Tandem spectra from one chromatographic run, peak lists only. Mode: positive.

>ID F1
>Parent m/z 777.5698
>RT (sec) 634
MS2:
	168.077; I=10
	184.074; I=100
	185.077; I=6
	486.360; I=3
	487.345; I=5
	500.273; I=3
	591.575; I=6
	718.477; I=3
	773.503; I=5
	774.547; I=7
	774.620; I=3
	775.547; I=5
	775.619; I=5
	777.570; I=50

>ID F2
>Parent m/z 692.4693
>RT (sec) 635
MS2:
	184.074; I=12
	211.061; I=5
	228.089; I=8
	256.154; I=5
	284.145; I=7
	340.215; I=5
	368.278; I=5
	498.341; I=5
	520.327; I=6
	580.346; I=5
	632.445; I=15
	633.445; I=5
	690.519; I=7
	692.468; I=100

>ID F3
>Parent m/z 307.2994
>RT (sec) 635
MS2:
	121.106; I=8
	136.084; I=7
	209.190; I=6
	255.127; I=5
	305.165; I=17
	305.206; I=10
	305.253; I=6
	305.301; I=17
	307.301; I=100

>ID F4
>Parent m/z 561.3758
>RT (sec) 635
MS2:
	97.060; I=7
	209.117; I=6
	223.204; I=5
	237.113; I=17
	305.173; I=7
	322.170; I=6
	339.346; I=6
	346.353; I=6
	370.255; I=5
	389.223; I=5
	449.256; I=8
	559.401; I=8
	559.522; I=11
	561.375; I=100

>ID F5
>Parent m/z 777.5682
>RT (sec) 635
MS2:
	98.984; I=6
	125.003; I=6
	150.063; I=6
	168.080; I=17
	184.073; I=100
	185.078; I=8
	295.118; I=6
	311.255; I=5
	487.370; I=4
	773.651; I=5
	774.535; I=7
	774.603; I=7
	775.545; I=6
	777.570; I=36

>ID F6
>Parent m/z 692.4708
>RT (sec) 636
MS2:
	184.073; I=16
	211.063; I=11
	284.150; I=6
	294.207; I=6
	312.222; I=5
	340.207; I=7
	360.326; I=8
	521.329; I=5
	580.347; I=6
	632.451; I=17
	633.437; I=5
	689.511; I=18
	690.518; I=16
	692.470; I=100

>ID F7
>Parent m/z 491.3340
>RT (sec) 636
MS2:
	96.046; I=6
	96.097; I=6
	114.096; I=7
	123.120; I=6
	144.087; I=6
	171.118; I=5
	189.064; I=6
	299.264; I=6
	329.786; I=6
	368.298; I=6
	379.204; I=12
	488.380; I=5
	489.319; I=6
	491.336; I=100

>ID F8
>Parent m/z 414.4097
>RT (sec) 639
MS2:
	119.090; I=5
	158.112; I=4
	178.080; I=5
	184.075; I=4
	194.196; I=7
	203.141; I=4
	230.193; I=8
	231.109; I=5
	232.208; I=4
	260.203; I=4
	396.285; I=4
	411.357; I=4
	412.395; I=16
	414.411; I=100

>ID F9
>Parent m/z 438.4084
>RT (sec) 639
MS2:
	100.074; I=5
	146.096; I=9
	147.106; I=6
	245.143; I=5
	258.230; I=4
	314.281; I=4
	335.247; I=6
	340.304; I=6
	340.353; I=4
	368.323; I=4
	370.348; I=4
	395.403; I=4
	438.408; I=100

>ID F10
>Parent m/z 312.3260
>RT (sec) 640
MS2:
	116.101; I=8
	124.086; I=5
	130.121; I=7
	153.055; I=13
	155.094; I=8
	171.119; I=14
	209.128; I=5
	237.111; I=9
	238.117; I=7
	255.123; I=15
	268.207; I=5
	293.217; I=6
	310.312; I=5
	312.325; I=100

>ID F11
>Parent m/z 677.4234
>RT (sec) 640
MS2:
	184.074; I=13
	193.087; I=21
	221.080; I=24
	233.082; I=24
	237.075; I=16
	239.092; I=35
	251.092; I=11
	279.088; I=21
	338.343; I=21
	565.293; I=11
	617.400; I=20
	674.459; I=26
	675.467; I=20
	677.423; I=100

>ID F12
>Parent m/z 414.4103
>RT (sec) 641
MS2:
	95.085; I=5
	109.098; I=8
	121.102; I=11
	123.069; I=5
	133.097; I=7
	230.192; I=7
	231.202; I=6
	241.170; I=6
	300.225; I=6
	314.301; I=5
	407.337; I=6
	411.365; I=9
	412.385; I=7
	414.409; I=100

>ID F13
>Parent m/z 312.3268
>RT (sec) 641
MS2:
	121.103; I=7
	163.118; I=7
	171.117; I=10
	191.115; I=8
	197.123; I=8
	209.119; I=11
	237.113; I=18
	255.125; I=9
	257.127; I=7
	270.274; I=8
	292.276; I=6
	293.170; I=6
	310.326; I=7
	312.327; I=100

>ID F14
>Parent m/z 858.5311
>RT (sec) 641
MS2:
	184.074; I=36
	332.189; I=17
	354.162; I=20
	360.184; I=20
	378.191; I=13
	418.180; I=13
	519.278; I=12
	688.409; I=15
	738.483; I=13
	798.513; I=13
	800.527; I=15
	855.547; I=14
	855.590; I=13
	858.531; I=100

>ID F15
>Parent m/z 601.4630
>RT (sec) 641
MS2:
	137.102; I=6
	147.048; I=5
	217.115; I=5
	276.161; I=7
	304.154; I=6
	322.167; I=13
	421.254; I=6
	434.296; I=6
	581.510; I=6
	598.523; I=6
	598.927; I=6
	599.417; I=6
	599.463; I=5
	601.464; I=100

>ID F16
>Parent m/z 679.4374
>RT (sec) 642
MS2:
	193.086; I=21
	209.081; I=12
	211.098; I=10
	221.081; I=17
	233.081; I=13
	235.095; I=9
	237.076; I=12
	239.091; I=47
	257.105; I=9
	279.087; I=14
	505.283; I=11
	677.423; I=100
	677.493; I=55
	679.439; I=99

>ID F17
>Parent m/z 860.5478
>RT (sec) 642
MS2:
	184.076; I=23
	314.180; I=10
	315.181; I=7
	332.186; I=13
	342.169; I=6
	360.180; I=18
	378.192; I=7
	418.194; I=6
	591.371; I=6
	688.396; I=7
	800.534; I=10
	801.534; I=9
	858.535; I=49
	860.549; I=100

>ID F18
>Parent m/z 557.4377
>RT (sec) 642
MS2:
	119.090; I=3
	121.100; I=3
	184.070; I=5
	192.063; I=3
	199.136; I=2
	282.280; I=4
	298.318; I=3
	420.242; I=3
	554.444; I=3
	554.549; I=15
	555.357; I=8
	555.441; I=2
	555.553; I=8
	557.439; I=100

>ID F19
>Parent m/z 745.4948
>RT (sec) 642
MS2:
	60.924; I=8
	124.999; I=12
	168.078; I=10
	184.074; I=100
	185.077; I=14
	325.275; I=10
	359.250; I=13
	379.224; I=11
	420.397; I=8
	742.554; I=12
	742.590; I=14
	743.572; I=13
	743.625; I=20
	745.489; I=40

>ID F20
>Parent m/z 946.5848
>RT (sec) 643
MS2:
	119.088; I=9
	184.075; I=28
	275.128; I=9
	329.124; I=9
	404.203; I=25
	405.216; I=16
	416.191; I=8
	824.529; I=11
	826.544; I=13
	885.588; I=10
	886.559; I=14
	887.557; I=11
	944.571; I=42
	946.583; I=100

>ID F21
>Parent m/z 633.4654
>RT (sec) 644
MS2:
	165.167; I=3
	251.138; I=5
	324.256; I=3
	433.303; I=3
	519.290; I=4
	521.278; I=4
	521.309; I=7
	547.362; I=4
	551.336; I=4
	628.086; I=3
	629.922; I=3
	631.416; I=6
	631.490; I=7
	633.468; I=100

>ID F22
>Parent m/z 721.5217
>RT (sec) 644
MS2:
	184.073; I=39
	185.081; I=6
	235.206; I=5
	257.231; I=5
	299.137; I=4
	546.487; I=9
	607.337; I=5
	660.447; I=4
	685.426; I=6
	718.473; I=4
	718.553; I=7
	719.471; I=22
	719.605; I=6
	721.523; I=100

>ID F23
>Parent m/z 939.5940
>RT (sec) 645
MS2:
	184.076; I=1
	219.175; I=1
	415.173; I=1
	416.180; I=3
	471.245; I=1
	472.241; I=3
	473.242; I=1
	527.304; I=2
	638.312; I=1
	806.487; I=1
	935.639; I=3
	936.641; I=2
	937.642; I=2
	939.595; I=100

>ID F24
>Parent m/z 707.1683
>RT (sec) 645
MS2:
	184.074; I=21
	223.060; I=8
	299.059; I=6
	355.073; I=7
	356.070; I=8
	360.031; I=7
	371.101; I=10
	372.107; I=9
	373.092; I=7
	432.083; I=6
	705.449; I=7
	705.507; I=8
	705.589; I=8
	707.168; I=100

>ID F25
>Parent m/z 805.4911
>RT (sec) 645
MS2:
	163.112; I=41
	184.073; I=53
	415.175; I=98
	471.238; I=80
	472.238; I=45
	527.298; I=100
	528.302; I=41
	563.225; I=28
	581.239; I=31
	637.303; I=48
	675.359; I=25
	693.363; I=70
	731.419; I=22
	749.416; I=22

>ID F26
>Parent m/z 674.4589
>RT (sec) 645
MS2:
	133.085; I=11
	184.077; I=9
	237.075; I=18
	239.093; I=23
	248.132; I=20
	257.105; I=9
	294.131; I=38
	335.220; I=20
	391.281; I=10
	421.253; I=37
	477.308; I=16
	672.453; I=23
	672.542; I=12
	674.459; I=100

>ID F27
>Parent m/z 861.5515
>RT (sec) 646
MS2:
	163.112; I=20
	415.175; I=100
	416.180; I=24
	471.238; I=82
	472.241; I=30
	527.301; I=91
	528.304; I=31
	563.227; I=23
	637.300; I=28
	693.362; I=55
	694.366; I=19
	731.414; I=24
	749.426; I=43
	861.553; I=22

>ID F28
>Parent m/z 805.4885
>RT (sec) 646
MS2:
	149.059; I=21
	163.112; I=41
	184.073; I=33
	415.175; I=70
	416.180; I=31
	471.237; I=64
	527.301; I=100
	528.302; I=26
	619.294; I=20
	637.299; I=40
	638.305; I=19
	693.364; I=23
	731.413; I=18
	805.499; I=37

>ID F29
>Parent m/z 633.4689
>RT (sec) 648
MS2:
	140.047; I=2
	155.072; I=4
	157.029; I=2
	171.064; I=2
	200.102; I=5
	324.232; I=2
	408.202; I=2
	441.304; I=3
	445.322; I=2
	495.335; I=2
	631.410; I=3
	631.466; I=2
	631.529; I=3
	633.468; I=100

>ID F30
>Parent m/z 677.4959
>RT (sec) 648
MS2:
	184.073; I=4
	186.087; I=3
	200.114; I=3
	237.073; I=3
	293.172; I=4
	294.133; I=5
	295.134; I=3
	309.132; I=3
	335.222; I=7
	421.254; I=5
	422.256; I=3
	674.460; I=25
	675.461; I=16
	677.495; I=100

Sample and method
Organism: Tunicata
Acquired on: Bruker Maxis qTOF
Preparation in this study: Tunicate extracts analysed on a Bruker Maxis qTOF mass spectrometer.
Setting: South Africa marine collection
Method: Bruker Maxis qTOF
Material: tunicate extract
Data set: South African Tunicate Collection
